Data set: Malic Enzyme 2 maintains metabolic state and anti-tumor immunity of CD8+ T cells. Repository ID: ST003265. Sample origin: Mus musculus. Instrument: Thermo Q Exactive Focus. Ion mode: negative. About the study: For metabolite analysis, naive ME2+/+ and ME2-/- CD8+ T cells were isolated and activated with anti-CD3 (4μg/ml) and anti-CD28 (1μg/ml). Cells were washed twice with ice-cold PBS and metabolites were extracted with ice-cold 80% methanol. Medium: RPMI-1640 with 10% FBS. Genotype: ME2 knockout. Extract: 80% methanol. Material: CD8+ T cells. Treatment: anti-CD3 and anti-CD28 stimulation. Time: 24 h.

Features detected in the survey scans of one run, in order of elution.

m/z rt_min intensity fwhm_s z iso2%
83.025 22.25 9.2e5 5 - -
85.004 22.25 6.0e5 6 - -
115.040 22.26 8.2e5 5 - -
179.039 22.26 2.9e5 74 - -
154.948 22.28 1.9e6 15 - -
155.002 22.28 9.0e5 3 - -
76.970 22.29 1.6e6 26 - -
115.040 22.31 8.1e5 5 - -
178.984 22.32 2.5e5 31 - -
96.970 22.35 9.0e5 15 - -
155.002 22.37 9.6e5 16 - -
73.030 22.37 5.1e5 8 - -
176.936 22.38 4.7e5 12 - -
121.030 22.41 9.2e5 11 - -
98.025 22.44 8.6e5 37 - -
166.984 22.44 5.3e5 11 - -
202.027 22.44 1.7e5 12 - -
154.948 22.46 1.9e6 9 - -
174.993 22.46 1.0e6 24 - -
176.984 22.50 5.8e5 5 - -
178.984 22.50 2.5e5 48 - -
96.970 22.52 7.9e5 5 - -
78.959 22.52 4.0e5 12 - -
115.040 22.54 8.8e5 4 - -
121.030 22.60 9.6e5 5 - -
154.948 22.63 1.9e6 9 - -
75.009 22.63 1.2e6 6 - -
166.984 22.63 5.9e5 7 - -
155.002 22.64 9.3e5 14 - -
176.984 22.64 5.7e5 8 - -
96.970 22.66 8.5e5 16 - -
196.995 22.67 1.8e6 42 - -
121.030 22.67 1.0e6 7 - -
78.959 22.67 4.1e5 121 - -
115.040 22.70 8.3e5 19 - -
176.984 22.72 5.4e5 9 - -
166.984 22.75 5.4e5 5 - -
176.936 22.75 4.8e5 104 - -
154.948 22.76 2.0e6 8 - -
171.103 22.82 6.2e5 57 - -
155.002 22.84 1.0e6 8 - -
76.970 22.85 1.6e6 13 - -
121.030 22.85 9.8e5 25 - -
73.030 22.85 5.2e5 13 - -
83.025 22.87 9.1e5 6 - -
154.948 22.92 2.2e6 6 - -
196.995 22.92 1.8e6 120 - -
174.993 22.92 8.9e5 9 - -
176.984 22.92 6.2e5 27 - -
202.027 22.93 1.7e5 16 - -
194.940 22.95 1.9e5 19 - -
83.025 22.98 8.3e5 6 - -
115.040 22.99 7.5e5 9 - -
166.984 23.01 5.9e5 8 - -
155.002 23.04 9.7e5 14 - -
154.948 23.05 2.1e6 33 - -
76.970 23.05 1.7e6 15 - -
174.993 23.05 9.3e5 16 - -
166.984 23.05 6.3e5 7 - -
173.958 23.05 6.1e5 210 - -
146.966 23.05 5.3e5 51 - -
73.030 23.05 5.0e5 7 - -
174.955 23.07 4.2e5 35 - -
75.009 23.10 1.6e6 37 - -
98.025 23.10 9.5e5 22 - -
83.025 23.10 9.4e5 5 - -
85.005 23.10 7.1e5 19 - -
72.993 23.10 4.7e5 133 - -
115.040 23.14 8.9e5 24 - -
73.030 23.16 4.8e5 5 - -
194.940 23.16 1.8e5 17 - -
121.030 23.19 9.5e5 5 - -
174.993 23.24 8.3e5 5 - -
155.002 23.27 1.1e6 16 - -
166.984 23.27 5.6e5 5 - -
73.030 23.27 5.3e5 6 1 -
178.984 23.27 2.3e5 5 - -
85.004 23.30 6.8e5 14 - -
202.027 23.33 1.5e5 19 - -
76.970 23.34 1.6e6 15 - -
121.030 23.34 9.6e5 9 - -
176.984 23.34 6.7e5 14 - -
166.984 23.34 5.7e5 10 - -
96.970 23.36 7.3e5 16 - -
121.030 23.40 9.7e5 3 - -
75.009 23.43 1.5e6 21 - -
83.025 23.43 1.0e6 28 - -
98.025 23.43 8.5e5 9 - -
85.004 23.43 7.2e5 14 - -
202.988 23.43 4.0e5 9 - -
194.940 23.45 2.0e5 4 - -
96.970 23.46 7.0e5 6 - -
72.993 23.49 4.9e5 37 - -
155.002 23.51 1.0e6 6 - -
94.980 23.52 2.1e5 10 - -
73.030 23.54 4.9e5 6 - -
121.030 23.56 1.0e6 17 - -
115.040 23.56 7.9e5 9 - -
194.940 23.56 1.9e5 8 - -
154.948 23.60 2.1e6 10 - -
